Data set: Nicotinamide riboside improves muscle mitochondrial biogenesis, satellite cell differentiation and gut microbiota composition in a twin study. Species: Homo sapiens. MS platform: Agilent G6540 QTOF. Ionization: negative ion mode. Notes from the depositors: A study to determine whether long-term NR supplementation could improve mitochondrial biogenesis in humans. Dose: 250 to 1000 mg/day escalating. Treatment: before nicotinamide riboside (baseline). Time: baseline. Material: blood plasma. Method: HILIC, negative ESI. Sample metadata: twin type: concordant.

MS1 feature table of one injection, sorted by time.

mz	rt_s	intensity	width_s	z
487.003	529	8.4e2	8	-
302.990	529	8.4e2	17	-
514.996	529	8.8e2	13	-
454.995	529	8.5e2	14	-
400.994	530	9.6e2	12	-
386.987	530	8.7e2	6	-
294.985	530	1.1e3	6	-
436.998	531	9.1e2	13	-
583.001	531	8.9e2	4	-
635.000	531	8.6e2	13	-
316.995	531	8.6e2	7	-
276.993	532	1.0e3	26	-
259.004	532	9.1e2	12	-
274.996	532	9.1e2	6	-
350.992	533	1.1e3	28	-
368.989	533	9.8e2	13	-
587.000	533	8.8e2	20	-
627.002	533	8.3e2	13	-
318.985	534	9.3e2	17	-
564.998	534	9.2e2	33	-
438.999	534	8.4e2	5	-
596.998	535	9.0e2	20	-
616.999	535	8.4e2	23	-
534.993	535	8.9e2	15	-
119.036	535	8.8e2	10	-
356.995	536	1.0e3	21	-
256.989	536	8.4e2	15	-
374.991	537	1.1e3	50	-
563.001	537	9.6e2	21	-
400.999	537	8.3e2	9	-
294.986	538	9.2e2	7	-
422.998	538	8.6e2	13	-
450.996	538	8.5e2	6	-
547.000	538	9.3e2	12	-
697.000	538	8.4e2	41	-
456.995	540	1.1e3	10	-
296.996	541	8.9e2	32	-
481.000	541	1.1e3	12	-
314.992	543	8.5e2	7	-
376.991	543	1.1e3	9	-
408.993	543	8.4e2	32	-
276.993	544	1.2e3	45	-
432.993	544	8.4e2	16	-
390.998	545	1.0e3	51	-
118.993	545	8.8e2	5	-
350.991	545	1.1e3	13	-
572.999	545	8.3e2	39	-
258.999	546	1.1e3	12	-
294.986	546	9.3e2	11	-
374.989	546	1.1e3	6	-
566.997	546	9.3e2	11	-
492.996	546	8.2e2	9	-
502.994	547	8.5e2	6	-
752.999	547	8.2e2	6	-
522.997	548	9.4e2	10	-
548.999	548	8.9e2	17	-
308.998	548	1.3e3	13	-
442.992	548	9.9e2	10	-
478.997	548	8.4e2	17	-
472.999	549	9.7e2	35	-
366.988	549	8.7e2	7	-
544.995	549	8.4e2	16	-
244.987	550	1.2e3	8	-
326.991	551	1.3e3	33	-
384.991	551	1.0e3	14	-
713.004	551	9.2e2	11	-
300.992	552	1.0e3	32	-
542.997	552	8.9e2	29	-
550.996	552	8.3e2	34	-
324.992	553	9.8e2	15	-
376.986	554	1.0e3	6	-
474.999	554	8.7e2	4	-
645.003	554	8.5e2	15	-
298.996	555	8.9e2	9	-
564.998	555	8.8e2	9	-
637.001	555	8.6e2	42	-
350.994	556	9.4e2	8	-
368.993	556	1.2e3	10	-
486.995	556	8.8e2	6	-
458.992	556	8.7e2	29	-
386.991	557	1.2e3	15	-
406.991	557	9.3e2	8	-
474.992	558	9.1e2	10	-
296.998	559	1.0e3	9	-
466.999	559	8.4e2	4	-
318.985	559	1.0e3	4	-
521.001	559	9.4e2	10	-
634.996	559	8.4e2	30	-
268.989	560	1.1e3	6	-
400.996	560	9.8e2	7	-
632.991	560	9.1e2	3	-
556.990	560	8.5e2	7	-
376.991	562	9.5e2	44	-
316.987	562	8.7e2	6	-
534.998	562	8.7e2	24	-
448.998	563	8.6e2	28	-
649.003	563	8.6e2	20	-
426.991	564	9.1e2	18	-
332.997	564	8.5e2	15	-
424.993	565	8.8e2	12	-
342.988	565	8.3e2	12	-
490.998	565	8.3e2	6	-
617.002	565	8.2e2	13	-
294.985	566	1.0e3	15	-
388.994	566	1.0e3	5	-
340.997	566	9.2e2	8	-
336.993	566	8.7e2	35	-
320.999	566	8.5e2	19	-
701.001	567	9.5e2	24	-
413.001	567	8.8e2	13	-
498.996	568	8.3e2	6	-
368.989	568	1.2e3	27	-
504.998	568	9.8e2	59	-
439.002	568	8.9e2	4	-
488.995	568	8.7e2	42	-
452.998	570	1.1e3	52	-
564.995	570	8.5e2	9	-
596.999	570	8.4e2	10	-
324.992	570	1.0e3	15	-
306.999	570	9.2e2	35	-
356.994	571	9.6e2	17	-
583.000	571	8.9e2	31	-
456.989	571	1.0e3	10	-
344.990	573	8.4e2	17	-
374.990	574	1.1e3	10	-
522.999	574	9.0e2	64	-
482.996	574	8.9e2	49	-
605.001	575	9.8e2	10	-
536.999	576	8.6e2	15	-
440.998	576	8.5e2	4	-
356.996	577	9.4e2	8	-
464.996	578	8.3e2	16	-
562.997	578	9.9e2	30	-
484.996	579	9.9e2	21	-
524.994	579	9.5e2	10	-
230.988	579	9.2e2	7	-
294.990	579	8.2e2	6	-
556.997	580	8.9e2	6	-
440.996	581	9.4e2	48	-
478.993	581	8.2e2	24	-
372.997	581	8.9e2	21	-
374.991	582	1.1e3	15	-
318.984	582	1.1e3	15	-
456.996	582	9.2e2	24	-
244.987	583	1.0e3	24	-
322.993	583	8.9e2	12	-
543.002	583	8.3e2	7	-
452.996	584	1.0e3	15	-
334.995	584	9.7e2	13	-
340.999	584	9.5e2	13	-
432.999	584	9.5e2	18	-
454.998	584	9.4e2	34	-
384.992	584	9.3e2	22	-
486.994	585	8.8e2	11	-
637.001	585	8.5e2	20	-
450.993	585	1.0e3	30	-
338.998	585	9.7e2	9	-
402.997	585	9.1e2	35	-
731.007	585	8.5e2	5	-
346.996	586	9.6e2	32	-
292.986	586	8.3e2	20	-
436.997	587	9.0e2	17	-
356.991	587	8.3e2	10	-
350.993	588	1.1e3	15	-
390.997	588	1.0e3	72	-
300.990	588	9.7e2	4	-
428.995	588	9.4e2	8	-
597.001	588	8.8e2	21	-
439.000	588	8.5e2	7	-
769.001	588	8.4e2	12	-
632.996	589	1.0e3	22	-
404.997	589	9.3e2	23	-
338.992	590	1.1e3	5	-
268.987	590	9.5e2	16	-
621.003	591	9.0e2	10	-
468.993	591	8.9e2	10	-
514.994	592	8.8e2	6	-
350.988	594	1.1e3	4	-
422.999	594	1.0e3	26	-
550.996	596	1.0e3	6	-
356.997	596	1.2e3	24	-
350.991	596	9.3e2	12	-
332.997	596	8.6e2	17	-
529.003	597	9.1e2	4	-
500.998	597	8.7e2	14	-
472.999	598	9.5e2	23	-
226.993	598	1.2e3	28	-
466.996	599	9.9e2	44	-
516.995	600	9.2e2	6	-
382.997	600	8.5e2	29	-
674.998	600	8.2e2	27	-
424.986	600	8.2e2	4	-
440.994	600	9.6e2	9	-
408.993	601	1.2e3	26	-
456.993	601	1.1e3	25	-
485.003	601	8.6e2	4	-
545.002	603	8.9e2	9	-
751.006	603	8.7e2	9	-
490.994	603	1.1e3	45	-
376.988	603	9.4e2	21	-
396.992	603	9.3e2	28	-
468.995	603	8.4e2	32	-
394.994	604	9.3e2	34	-
401.000	605	8.5e2	11	-
418.990	605	8.3e2	18	-
318.986	606	1.1e3	20	-
406.994	606	8.3e2	37	-
342.995	607	8.9e2	5	-
432.997	607	1.0e3	13	-
471.000	608	9.4e2	14	-
518.991	608	9.2e2	4	-
441.001	609	8.8e2	3	-
566.998	609	8.3e2	35	-
286.993	610	9.1e2	4	-
495.000	610	9.1e2	13	-
697.012	611	9.3e2	10	-
506.995	611	8.4e2	10	-
256.988	611	9.3e2	11	-
440.995	612	8.4e2	10	-
372.995	612	8.4e2	13	-
616.997	612	1.1e3	26	-
368.992	613	9.2e2	32	-
473.004	614	8.6e2	7	-
318.986	615	9.6e2	12	-
356.993	615	8.8e2	7	-
514.996	615	8.4e2	7	-
180.974	617	1.0e3	51	-
384.995	617	9.8e2	42	-
410.990	617	9.2e2	8	-
418.995	617	1.1e3	12	-
615.008	617	9.4e2	4	-
342.995	617	9.0e2	6	-
472.994	617	8.4e2	23	-
386.994	618	9.5e2	9	-
450.994	618	9.5e2	31	-
338.997	620	8.4e2	12	-
276.993	620	1.3e3	10	-
274.991	620	8.8e2	7	-
296.996	621	1.1e3	10	-
400.993	622	8.7e2	9	-
374.991	622	1.2e3	34	-
458.990	622	9.6e2	17	-
432.998	623	8.6e2	11	-
534.998	623	9.0e2	15	-
490.995	624	1.0e3	13	-
701.000	624	8.6e2	23	-
555.001	625	1.0e3	35	-
446.996	625	8.7e2	25	-
424.993	626	9.5e2	29	-
350.990	627	9.2e2	4	-
466.997	628	9.3e2	29	-
418.988	628	9.1e2	3	-
494.996	628	9.1e2	8	-
536.996	628	8.2e2	26	-
230.987	630	1.2e3	8	-
376.988	631	9.5e2	8	-
400.992	631	8.5e2	10	-
292.989	631	8.3e2	13	-
470.990	631	8.3e2	4	-
372.994	631	1.0e3	9	-
338.995	632	1.0e3	4	-
408.993	632	9.6e2	27	-
280.984	633	9.4e2	7	-
449.000	633	8.7e2	8	-
540.996	633	8.5e2	18	-
350.993	633	8.4e2	18	-
316.988	633	8.2e2	10	-
180.988	634	1.0e3	28	-
633.005	634	8.2e2	13	-
605.000	635	9.6e2	39	-
538.998	636	8.5e2	10	-
482.996	636	9.6e2	39	-
340.993	636	8.8e2	9	-
396.994	636	8.4e2	17	-
480.993	636	8.3e2	4	-
496.998	637	9.5e2	5	-
406.991	637	8.7e2	4	-
619.004	637	8.6e2	2	-
276.992	637	1.2e3	10	-
468.991	637	8.9e2	13	-
455.000	637	8.7e2	13	-
506.989	637	8.7e2	8	-
354.999	638	8.4e2	6	-
735.005	638	8.4e2	17	-
384.991	640	9.4e2	14	-
436.993	640	9.3e2	16	-
368.993	640	8.7e2	15	-
334.992	640	8.5e2	9	-
324.988	642	9.3e2	6	-
344.985	642	1.0e3	12	-
1033.989	643	1.1e3	19	-
484.995	645	8.8e2	6	-
396.990	646	8.2e2	4	-
474.990	647	8.3e2	6	-
450.991	647	9.7e2	4	-
529.004	648	9.0e2	5	-
372.997	648	8.9e2	7	-
649.007	650	9.0e2	7	-
550.994	650	8.4e2	15	-
416.995	650	8.7e2	6	-
486.994	650	8.7e2	6	-
587.002	650	8.5e2	27	-
883.009	650	8.2e2	10	-
400.997	651	8.9e2	15	-
782.994	651	8.2e2	3	-
540.998	651	8.6e2	4	-
522.999	652	9.3e2	32	-
551.001	653	1.0e3	12	-
430.998	653	9.4e2	9	-
593.000	653	9.3e2	11	-
480.997	653	9.2e2	4	-
366.989	653	8.6e2	4	-
280.989	653	8.4e2	6	-
731.010	653	8.3e2	7	-
388.995	653	1.1e3	12	-
288.993	653	9.9e2	7	-
476.994	653	9.4e2	12	-
466.994	653	9.3e2	4	-
246.982	653	9.0e2	14	-
565.004	654	1.2e3	4	-
654.996	654	1.1e3	17	-
710.997	654	1.0e3	10	1
428.998	654	8.6e2	6	-
677.003	654	8.6e2	26	-
446.996	655	1.2e3	20	-
465.001	655	1.0e3	6	-
402.996	655	9.0e2	8	-
415.002	655	8.6e2	6	-
568.998	655	8.6e2	9	-
438.993	655	1.1e3	6	-
340.999	655	1.1e3	10	-
464.994	655	1.0e3	11	-
562.999	655	1.0e3	10	-
927.004	655	8.8e2	7	-
212.979	655	8.2e2	2	-
394.990	656	1.1e3	32	-
614.995	656	9.1e2	13	-
558.995	656	8.8e2	17	-
368.992	656	1.3e3	9	-
538.995	656	1.1e3	13	-
649.003	656	8.7e2	7	-
570.996	656	8.4e2	23	-
671.001	657	9.9e2	10	-
665.003	657	9.5e2	16	-
696.997	657	8.7e2	17	-
743.004	658	1.2e3	26	-
426.985	658	1.1e3	9	-
761.006	658	1.0e3	18	-
619.000	658	1.0e3	9	-
863.007	658	9.7e2	30	-
302.994	658	9.1e2	6	-
312.988	658	8.9e2	9	-
706.996	658	8.8e2	7	-
344.987	658	1.3e3	12	-
682.997	658	1.1e3	9	-
342.988	658	1.1e3	4	-
378.997	658	9.6e2	8	-
328.989	658	9.1e2	5	-
785.004	658	8.8e2	14	-
564.997	659	1.2e3	17	-
484.993	659	9.2e2	5	-
799.000	659	9.1e2	9	-
576.990	659	8.3e2	7	-
486.998	659	1.2e3	13	-
316.988	659	1.1e3	8	-
827.012	659	1.1e3	3	-
462.995	659	1.1e3	18	-
658.998	659	1.1e3	6	-
703.000	659	1.0e3	20	-
492.993	659	1.0e3	10	-
460.997	659	9.6e2	13	-
690.999	659	9.6e2	15	-
765.000	659	8.8e2	24	-
448.998	660	1.2e3	13	-
322.994	660	1.2e3	13	-
599.002	660	1.2e3	24	-
607.001	660	1.2e3	6	-
404.996	660	1.1e3	13	-
823.006	660	8.5e2	10	-
380.995	661	1.2e3	17	-
494.990	661	1.1e3	18	-
562.993	661	1.1e3	6	-
692.992	661	9.9e2	7	-
1005.009	661	9.0e2	10	-
286.987	661	8.5e2	9	-
889.000	661	8.3e2	6	-
667.000	661	1.1e3	18	-
424.994	661	1.1e3	15	-
330.997	661	1.0e3	11	-
284.999	661	9.3e2	6	-
774.999	661	9.1e2	7	-
304.987	661	8.8e2	6	-
254.989	661	8.3e2	27	-
386.994	662	1.3e3	20	-
506.994	662	1.2e3	26	-
697.007	662	1.1e3	9	-
508.994	662	1.1e3	21	-
396.995	662	1.3e3	17	-
587.004	662	1.2e3	9	-
550.993	662	1.2e3	4	-
